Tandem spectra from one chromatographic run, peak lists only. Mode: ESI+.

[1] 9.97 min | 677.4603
337.1011 (436); 338.1082 (100); 365.1349 (999); 366.1382 (184); 505.3578 (37)
674.4737 (33); 674.5276 (37); 675.4421 (62); 675.4754 (98); 677.4588 (245)

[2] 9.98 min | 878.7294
89.0573 (57); 117.0848 (74); 157.1201 (57); 175.1300 (143); 177.1142 (95)
277.2114 (58); 309.2760 (999); 310.2780 (199); 316.2961 (69); 365.1383 (134)
496.8328 (81); 509.3518 (55); 533.3791 (825); 534.3899 (239); 612.4248 (74)
660.6091 (55); 805.5170 (61); 875.5876 (79)

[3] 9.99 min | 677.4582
211.0904 (34); 211.1307 (41); 227.1219 (34); 283.2579 (37); 337.1035 (465)
338.1086 (91); 365.1333 (999); 366.1386 (204); 399.2268 (31); 421.2221 (62)
489.3588 (32); 505.3577 (37); 674.4570 (40); 674.4965 (32); 675.4625 (83)
677.4587 (429)

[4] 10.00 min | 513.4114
99.0398 (62); 135.1178 (46); 149.0897 (47); 149.1267 (56); 163.1139 (76)
168.1106 (71); 187.1402 (65); 205.1128 (45); 216.1070 (54); 219.1026 (62)
255.2332 (120); 259.1331 (67); 346.3520 (52); 392.3517 (52); 494.3884 (47)
511.3135 (58); 511.3981 (108); 513.4117 (999)

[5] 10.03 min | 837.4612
151.1437 (78); 175.1271 (166); 177.1020 (81); 183.2034 (91); 259.1644 (78)
261.1500 (79); 309.2749 (830); 310.2784 (228); 311.2964 (210); 337.2336 (85)
367.2785 (81); 519.3856 (95); 781.3998 (108); 834.5872 (177); 834.7051 (186)
835.6022 (117); 835.7257 (192); 837.4570 (999)

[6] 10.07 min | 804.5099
117.0868 (130); 241.0299 (198); 283.2611 (999); 313.0098 (178); 341.0159 (853)
359.0237 (649); 365.1337 (229); 397.0735 (132); 415.0872 (218); 471.1491 (258)
472.1435 (137); 489.3894 (161); 527.2145 (278); 583.2667 (215); 800.5181 (125)
801.0352 (198); 801.5394 (183); 802.5502 (127)

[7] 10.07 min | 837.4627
115.0693 (54); 117.0889 (69); 157.1177 (76); 175.1305 (73); 183.2095 (66)
233.1706 (102); 309.2770 (348); 310.2802 (82); 311.2816 (40); 365.1361 (43)
781.3879 (42); 782.4089 (43); 833.5729 (54); 834.7008 (68); 835.4893 (192)
835.5881 (64); 835.6791 (49); 837.4619 (999)

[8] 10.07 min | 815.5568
175.1273 (389); 186.1183 (185); 233.1779 (205); 353.0115 (288); 365.1404 (187)
409.0747 (258); 465.1367 (221); 483.1446 (192); 505.3371 (261); 549.2735 (219)
595.2752 (213); 651.3375 (594); 737.4980 (239); 811.4813 (192); 812.5656 (187)
813.1140 (264); 813.6392 (999); 815.5642 (696)

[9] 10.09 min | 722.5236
115.0695 (160); 117.0877 (716); 157.1186 (302); 175.1290 (999); 186.1190 (189)
233.1707 (518); 283.2603 (264); 291.2162 (333); 389.2454 (205); 447.2939 (258)
505.3364 (435); 525.3601 (146); 563.3788 (202); 621.4178 (411); 622.4176 (145)
679.4571 (289); 719.4926 (151); 720.6272 (179)

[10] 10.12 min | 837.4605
115.0715 (90); 117.0873 (116); 157.1206 (45); 175.1306 (203); 204.1493 (37)
227.1264 (37); 233.1707 (99); 309.2774 (276); 310.2798 (54); 349.2582 (64)
447.2902 (57); 465.3525 (39); 538.2677 (41); 834.7101 (65); 835.4713 (177)
835.5550 (54); 835.7106 (37); 837.4612 (999)

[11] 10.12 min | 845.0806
175.1288 (274); 215.1427 (358); 244.1645 (496); 291.2142 (242); 331.2278 (234)
355.0267 (281); 447.2937 (453); 505.3357 (249); 541.2231 (302); 597.2925 (300)
679.4587 (238); 727.4258 (280); 728.4362 (242); 737.5002 (325); 842.1036 (393)
842.6074 (689); 843.1053 (257); 845.0858 (999)

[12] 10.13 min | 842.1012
117.0864 (936); 157.1181 (503); 175.1296 (864); 186.1202 (707); 215.1416 (628)
233.1725 (783); 273.1831 (563); 291.2139 (558); 302.2041 (339); 447.2909 (484)
563.3784 (437); 621.4286 (321); 838.4606 (999); 839.4677 (763); 839.5645 (322)
839.6259 (634); 840.1215 (307); 842.1013 (714)

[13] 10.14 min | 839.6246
99.0764 (75); 115.0722 (98); 117.0867 (150); 157.1183 (106); 175.1289 (240)
186.1216 (146); 233.1717 (280); 244.1635 (64); 273.1837 (108); 291.2154 (120)
407.2980 (69); 447.2990 (60); 465.3378 (58); 505.3339 (118); 621.4207 (63)
679.4652 (69); 837.4602 (999); 839.6352 (140)

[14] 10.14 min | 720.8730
108.0808 (259); 115.0712 (315); 117.0868 (592); 157.1192 (323); 175.1304 (902)
233.1712 (999); 283.2646 (489); 284.2630 (260); 291.2128 (413); 349.2590 (255)
389.2491 (245); 407.2980 (261); 447.2968 (373); 505.3355 (489); 563.3750 (292)
621.4169 (268); 679.4586 (275); 717.4849 (261)

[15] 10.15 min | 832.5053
117.0876 (169); 175.1280 (110); 233.1746 (119); 309.2763 (999); 311.2922 (118)
335.1489 (121); 365.1321 (116); 409.2213 (184); 425.1472 (111); 435.1992 (215)
481.2047 (132); 509.2722 (118); 537.2699 (683); 538.2695 (187); 611.3381 (95)
639.3375 (378); 640.3400 (184); 829.6320 (155)

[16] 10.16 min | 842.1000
117.0869 (594); 157.1194 (441); 175.1283 (953); 186.1199 (643); 215.1406 (518)
233.1723 (999); 244.1629 (483); 273.1845 (584); 291.2151 (425); 349.2542 (358)
389.2512 (324); 447.2894 (392); 505.3278 (379); 563.3780 (440); 679.4572 (320)
838.4626 (397); 839.6422 (368); 842.0995 (641)

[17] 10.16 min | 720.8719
115.0693 (233); 117.0876 (570); 157.1197 (459); 175.1302 (999); 186.1238 (308)
233.1715 (967); 283.2603 (588); 284.2643 (202); 291.2169 (296); 349.2623 (241)
389.2487 (249); 425.3106 (210); 438.2845 (259); 447.2906 (403); 505.3311 (402)
563.3717 (416); 621.4230 (287); 679.4617 (285)

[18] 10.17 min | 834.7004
117.0872 (192); 159.1384 (72); 175.1305 (294); 233.1700 (161); 291.2289 (96)
309.2308 (96); 309.2758 (999); 310.2785 (177); 331.2134 (78); 389.2539 (89)
435.1899 (84); 447.2868 (116); 481.2041 (79); 537.2719 (98); 640.3348 (93)
831.5475 (77); 832.6035 (133); 834.6920 (234)

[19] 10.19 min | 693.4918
177.1092 (67); 179.0807 (55); 199.1252 (54); 199.1486 (70); 211.0897 (79)
229.1686 (57); 251.0854 (112); 283.1132 (61); 284.2708 (55); 329.2390 (72)
409.2212 (97); 533.4066 (81); 632.4482 (115); 677.5438 (64); 690.4675 (106)
691.4604 (248); 691.5247 (193); 693.4913 (999)

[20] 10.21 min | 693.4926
175.1494 (174); 205.1961 (90); 211.0904 (91); 219.1318 (134); 251.0813 (148)
273.1845 (113); 295.2193 (85); 299.1463 (84); 333.2280 (86); 409.2156 (124)
483.3896 (104); 505.3889 (118); 534.3869 (88); 581.7844 (86); 632.4521 (152)
690.4665 (150); 691.4790 (472); 693.4862 (999)

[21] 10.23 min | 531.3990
151.1525 (99); 161.1066 (48); 183.1348 (53); 189.0931 (59); 193.1134 (50)
203.0926 (57); 229.1549 (50); 261.1477 (52); 262.1407 (54); 275.1598 (999)
276.1566 (86); 277.1609 (54); 283.2549 (64); 309.2744 (50); 351.2148 (48)
486.3912 (50); 529.3929 (139); 531.3943 (353)

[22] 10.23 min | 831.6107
115.0683 (201); 117.0870 (271); 157.1112 (143); 175.1291 (298); 233.1746 (413)
234.1758 (177); 309.2764 (999); 337.1073 (140); 349.2512 (142); 616.4598 (143)
668.6144 (150); 679.4523 (126); 795.5539 (172); 827.5888 (135); 828.6353 (134)
828.6744 (149); 829.5793 (202); 829.6378 (604)

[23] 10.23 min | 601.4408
151.0788 (94); 179.0704 (137); 180.0722 (96); 214.1508 (102); 223.1295 (94)
225.0734 (599); 226.0779 (109); 259.1655 (160); 261.1043 (122); 317.1692 (999)
318.1737 (310); 320.1866 (153); 365.1368 (384); 490.3067 (229); 598.4647 (120)
599.4255 (283); 599.4852 (203); 601.4407 (567)

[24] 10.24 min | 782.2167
117.0863 (390); 157.1129 (353); 166.1234 (224); 175.1290 (999); 186.1249 (207)
215.1378 (204); 233.1716 (457); 325.2750 (193); 337.1056 (308); 365.1363 (209)
465.3723 (433); 471.3433 (300); 563.3800 (195); 737.4919 (198); 779.4532 (191)
779.5394 (235); 780.5662 (278); 780.6461 (325)

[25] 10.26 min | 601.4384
90.9731 (108); 207.1404 (93); 208.1362 (105); 225.0686 (283); 265.1288 (86)
281.1341 (104); 317.1706 (999); 318.1460 (77); 318.1805 (91); 319.1791 (279)
320.1805 (95); 335.2059 (77); 345.2021 (342); 346.2075 (160); 365.1371 (318)
541.3785 (96); 599.4304 (203); 601.4399 (462)

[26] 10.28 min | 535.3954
164.9197 (100); 185.1444 (65); 251.1299 (40); 284.8141 (41); 337.1000 (53)
365.3731 (34); 369.2483 (41); 377.1666 (40); 394.2091 (44); 414.3444 (56)
418.3068 (45); 419.2377 (70); 437.2046 (40); 467.3506 (36); 532.3986 (68)
533.3720 (98); 533.4158 (133); 535.3943 (999)

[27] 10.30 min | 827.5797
99.0742 (105); 157.1207 (267); 203.1287 (148); 204.1456 (96); 233.1134 (121)
233.1704 (191); 258.1667 (103); 291.2155 (141); 337.0979 (173); 365.1299 (164)
509.3991 (169); 517.3877 (999); 518.3866 (153); 824.5950 (171); 824.6590 (135)
825.5851 (137); 825.6241 (151); 825.6860 (233)

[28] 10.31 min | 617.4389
124.0862 (88); 139.0713 (90); 175.1458 (66); 207.1726 (61); 241.0962 (53)
251.1294 (60); 258.2279 (53); 263.2031 (61); 263.2376 (61); 269.2513 (79)
283.2565 (51); 303.1990 (80); 311.2884 (160); 333.1677 (146); 335.1813 (54)
336.2131 (82); 615.4288 (278); 617.4359 (999)

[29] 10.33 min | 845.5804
115.0707 (182); 157.1177 (295); 159.1357 (216); 175.1235 (226); 186.1205 (280)
389.2440 (169); 447.2855 (203); 505.3912 (177); 561.3759 (178); 679.4591 (252)
737.5043 (243); 841.6826 (177); 842.0919 (290); 842.5656 (258); 843.0934 (195)
843.5676 (361); 844.0746 (316); 845.5817 (999)

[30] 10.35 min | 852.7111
133.0807 (62); 233.1689 (80); 283.2600 (999); 284.2626 (143); 286.0279 (38)
337.1035 (42); 355.2781 (39); 379.2836 (40); 509.4132 (55); 553.4289 (40)
808.0042 (37); 822.6880 (38); 849.5853 (38); 849.6113 (37); 849.6964 (72)
850.6152 (45); 850.6930 (50); 852.7092 (199)

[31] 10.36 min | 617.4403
124.0821 (29); 125.0926 (22); 195.0979 (34); 219.0586 (29); 269.2415 (25)
277.2187 (36); 311.2907 (58); 312.2939 (34); 315.1529 (25); 331.1520 (30)
333.1224 (38); 333.1637 (233); 334.1686 (41); 335.1816 (39); 393.3468 (29)
534.4825 (23); 615.4268 (101); 617.4355 (999)

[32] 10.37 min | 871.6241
117.0859 (643); 157.1189 (619); 159.1359 (362); 175.1290 (474); 186.1179 (382)
233.1717 (859); 273.1908 (390); 302.7070 (307); 389.2668 (309); 563.3876 (310)
616.4626 (313); 679.4626 (236); 868.6414 (266); 868.7044 (286); 869.1509 (325)
869.6375 (344); 869.6812 (480); 871.6284 (999)

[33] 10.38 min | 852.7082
117.0875 (39); 133.0851 (53); 175.1276 (40); 177.1084 (102); 226.9526 (57)
235.1299 (32); 255.2338 (33); 283.2593 (999); 284.2629 (264); 301.2085 (32)
305.2408 (52); 337.1075 (47); 365.1456 (46); 566.4399 (59); 567.4438 (38)
849.5798 (34); 850.6075 (42); 852.7053 (197)

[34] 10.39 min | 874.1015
117.0861 (160); 175.1265 (298); 186.1205 (229); 215.1416 (218); 233.1727 (372)
235.1594 (136); 244.1638 (185); 389.2549 (279); 447.2918 (200); 503.3106 (141)
505.3361 (260); 563.3811 (166); 621.4233 (150); 679.4651 (143); 853.5912 (159)
871.1206 (381); 871.6432 (387); 874.1052 (999)

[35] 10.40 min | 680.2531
283.2620 (92); 337.1013 (386); 338.1057 (120); 365.1340 (999); 366.1373 (228)
677.4940 (33)

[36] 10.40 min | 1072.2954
117.0883 (339); 157.1216 (243); 159.1338 (196); 175.1298 (476); 186.1206 (355)
233.1769 (392); 244.1604 (219); 262.2045 (193); 291.2131 (453); 348.7612 (330)
349.2509 (316); 425.3100 (358); 447.3192 (190); 483.3420 (314); 558.4274 (272)
601.3894 (193); 621.4174 (193); 1072.3000 (999)

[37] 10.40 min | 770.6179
199.1682 (63); 208.1412 (56); 217.1550 (62); 278.2116 (53); 283.2559 (84)
284.2696 (87); 291.1953 (54); 293.1366 (61); 293.2071 (75); 337.0944 (75)
411.3532 (70); 459.3315 (69); 525.3541 (53); 767.5654 (87); 767.6429 (76)
768.4422 (54); 768.6332 (113); 770.6192 (999)

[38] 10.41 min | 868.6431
99.0734 (187); 115.0709 (376); 117.0859 (551); 157.1192 (311); 175.1286 (999)
233.1728 (649); 244.1603 (203); 251.1853 (228); 273.1823 (242); 291.2143 (218)
349.2565 (202); 425.3112 (188); 447.2908 (301); 505.3363 (227); 523.3824 (185)
563.3801 (265); 621.4351 (189); 868.6364 (362)

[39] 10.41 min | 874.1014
117.0859 (275); 157.1167 (158); 175.1302 (160); 186.1219 (264); 215.1417 (189)
233.1716 (214); 244.1646 (320); 273.1840 (196); 389.2458 (151); 447.2952 (222)
505.3297 (247); 563.3776 (192); 621.4155 (193); 679.4552 (240); 871.1201 (358)
871.6242 (599); 872.1287 (263); 874.1013 (999)

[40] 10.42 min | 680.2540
283.2590 (100); 284.2628 (51); 337.1020 (401); 338.1009 (77); 365.1332 (999)
366.1365 (196); 677.4971 (33); 678.5909 (38)

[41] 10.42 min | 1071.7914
117.0878 (704); 133.0814 (531); 157.1187 (435); 159.1330 (556); 175.1260 (856)
215.1378 (440); 233.1732 (685); 291.2158 (999); 293.1937 (385); 302.2055 (589)
360.2464 (564); 366.2854 (418); 407.2989 (446); 465.3364 (614); 541.3966 (438)
560.9189 (473); 621.4530 (372); 1071.7815 (880)

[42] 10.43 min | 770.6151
123.0750 (66); 175.1306 (71); 199.1687 (66); 203.1774 (56); 217.1952 (78)
260.2405 (57); 283.2535 (62); 284.2580 (136); 291.2148 (65); 337.1040 (92)
365.1296 (65); 514.3229 (56); 552.4169 (59); 573.4058 (63); 647.4408 (80)
768.5583 (72); 768.6036 (91); 770.6158 (999)

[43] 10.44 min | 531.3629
93.0686 (89); 133.0930 (118); 135.0805 (86); 151.1112 (79); 161.1302 (84)
169.0448 (84); 185.1528 (147); 193.1216 (82); 201.0835 (84); 205.0813 (81)
226.9493 (111); 236.1349 (82); 249.1118 (84); 275.1558 (182); 375.2833 (116)
493.4463 (111); 529.3605 (103); 531.3662 (999)

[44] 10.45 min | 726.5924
117.0862 (393); 313.1990 (209); 351.2215 (219); 409.7694 (235); 438.2917 (253)
438.7888 (262); 439.3022 (212); 467.2977 (261); 467.8085 (200); 496.3136 (191)
505.3339 (192); 525.3509 (305); 525.8523 (220); 563.3531 (258); 583.3879 (212)
679.4609 (234); 680.4567 (236); 726.5923 (999)

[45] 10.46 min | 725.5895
117.0866 (82); 157.1190 (132); 175.1295 (179); 197.1140 (82); 233.1713 (97)
244.1637 (76); 273.1855 (93); 284.2602 (77); 389.2504 (111); 447.2881 (141)
505.3357 (137); 563.3732 (97); 621.4145 (147); 679.4603 (104); 680.4530 (78)
722.6434 (97); 723.5538 (73); 725.5879 (999)

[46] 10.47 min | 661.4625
109.0958 (67); 195.0992 (69); 209.0738 (63); 247.1683 (90); 255.1688 (67)
255.2025 (92); 275.1579 (74); 377.2049 (60); 379.2126 (97); 403.2409 (63)
405.2191 (75); 489.3525 (76); 490.3582 (90); 505.3852 (112); 657.5094 (80)
659.4483 (148); 659.5026 (71); 661.4657 (999)

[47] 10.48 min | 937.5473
133.0796 (14); 273.1455 (14); 307.2608 (15); 395.0237 (47); 396.0255 (46)
413.0365 (29); 469.0913 (23); 470.0989 (40); 526.1669 (19); 539.2784 (17)
655.3129 (14); 656.3042 (22); 767.4204 (14); 933.6331 (14); 934.7032 (14)
935.5341 (289); 935.6821 (31); 937.5455 (999)

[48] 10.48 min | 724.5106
115.0694 (299); 117.0863 (450); 157.1193 (241); 175.1307 (703); 186.1212 (394)
233.1705 (336); 283.2610 (999); 284.2625 (266); 389.2484 (317); 438.2806 (237)
447.2975 (307); 467.3114 (202); 505.3362 (318); 563.3818 (274); 621.4211 (497)
679.4595 (466); 721.6403 (470); 722.6279 (191)

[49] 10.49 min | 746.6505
309.2756 (999); 310.2746 (179); 311.2935 (147); 337.1097 (55); 348.1886 (42)
351.2097 (37); 355.3262 (36); 365.1333 (47); 395.1907 (36); 395.3542 (51)
678.6041 (51); 725.5042 (36); 742.5883 (57); 743.5067 (41); 743.6000 (61)
744.1767 (43); 744.5562 (88); 744.8330 (57)

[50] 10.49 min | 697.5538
161.1278 (66); 165.0897 (58); 177.1217 (62); 189.1542 (58); 227.1299 (59)
296.2566 (82); 311.3035 (62); 377.2292 (76); 387.2453 (132); 399.2285 (120)
511.3896 (73); 535.2633 (59); 630.5445 (71); 665.4881 (63); 694.4916 (79)
694.5306 (63); 695.5448 (257); 697.5554 (999)

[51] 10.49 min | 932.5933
393.0121 (274); 395.0195 (699); 396.0273 (137); 411.0243 (377); 413.0315 (999)
467.0772 (272); 469.1010 (626); 470.0991 (219); 523.1350 (271); 525.1569 (853)
526.1681 (237); 579.2101 (123); 580.2070 (122); 581.2206 (320); 655.2911 (342)
709.3375 (132); 711.3610 (331); 841.4911 (157)

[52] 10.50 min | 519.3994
93.0707 (92); 165.0815 (65); 171.1347 (52); 208.2060 (70); 233.1078 (83)
235.1268 (999); 236.1324 (67); 237.1259 (67); 256.2338 (60); 338.1161 (72)
408.2525 (55); 516.7784 (58); 517.3763 (90); 517.4113 (57)

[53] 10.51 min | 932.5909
393.0103 (223); 395.0239 (837); 411.0169 (331); 413.0346 (978); 414.0408 (230)
451.0832 (160); 467.0807 (263); 469.0966 (999); 470.1055 (166); 523.1449 (130)
525.1550 (886); 526.1662 (292); 527.1691 (111); 581.2220 (449); 582.2289 (138)
655.2950 (230); 711.3575 (241); 841.4930 (159)

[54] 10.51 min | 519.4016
131.0819 (36); 157.0890 (47); 233.1155 (103); 234.1123 (74); 235.1281 (999)
236.1317 (215); 269.2482 (41); 333.2045 (56); 459.3723 (37); 473.2986 (42)
480.4802 (40); 517.3217 (43); 517.3897 (127); 519.3971 (385)

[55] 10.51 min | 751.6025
187.1304 (51); 199.1873 (50); 227.1974 (707); 228.2016 (107); 255.2308 (52)
275.1962 (63); 309.2782 (137); 310.2813 (163); 311.2919 (312); 312.2970 (71)
313.2942 (63); 337.1051 (76); 441.2943 (55); 461.2898 (69); 749.4376 (51)
749.5228 (57); 749.5988 (101); 751.6064 (999)

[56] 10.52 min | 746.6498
121.0947 (39); 133.0804 (86); 309.2773 (999); 310.2846 (259); 311.2906 (160)
312.2634 (39); 343.2138 (43); 353.3093 (57); 397.3813 (94); 419.2808 (39)
487.3134 (47); 524.8409 (54); 678.5953 (54); 742.5845 (43); 743.5431 (114)
743.5833 (77); 744.5136 (73); 746.6489 (116)

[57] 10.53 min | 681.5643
199.1659 (62); 337.1019 (458); 338.1054 (69); 365.1338 (999); 366.1368 (216)
367.1400 (62); 681.5621 (329)

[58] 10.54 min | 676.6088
283.2603 (523); 284.2603 (123); 285.2606 (32); 337.1034 (405); 338.1065 (53)
365.1346 (999); 366.1427 (119); 417.2234 (43); 674.4618 (82); 676.6087 (36)

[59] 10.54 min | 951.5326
105.1306 (99); 123.1114 (118); 136.1219 (65); 187.1377 (78); 205.1701 (79)
226.9443 (91); 291.2351 (63); 299.1762 (79); 425.3694 (108); 755.4166 (89)
874.6017 (67); 939.6849 (89); 947.6876 (103); 948.6776 (195); 949.5480 (480)
949.6448 (84); 949.7302 (85); 951.5258 (999)

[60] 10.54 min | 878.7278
115.0698 (76); 117.0859 (104); 133.0978 (72); 157.1214 (102); 175.1297 (114)
309.2773 (999); 310.2801 (195); 561.4103 (174); 564.3887 (76); 622.4456 (67)
874.0986 (215); 874.5994 (555); 875.1071 (496); 875.6176 (190); 876.1139 (114)
876.6251 (99); 876.7013 (79); 878.7258 (292)

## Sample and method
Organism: Homo sapiens
Instrument: maXis
Study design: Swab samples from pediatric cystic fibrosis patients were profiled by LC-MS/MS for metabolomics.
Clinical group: pediatric cystic fibrosis
Method: maXis LC-MS/MS
Title: Pediatric CF samples
MassIVE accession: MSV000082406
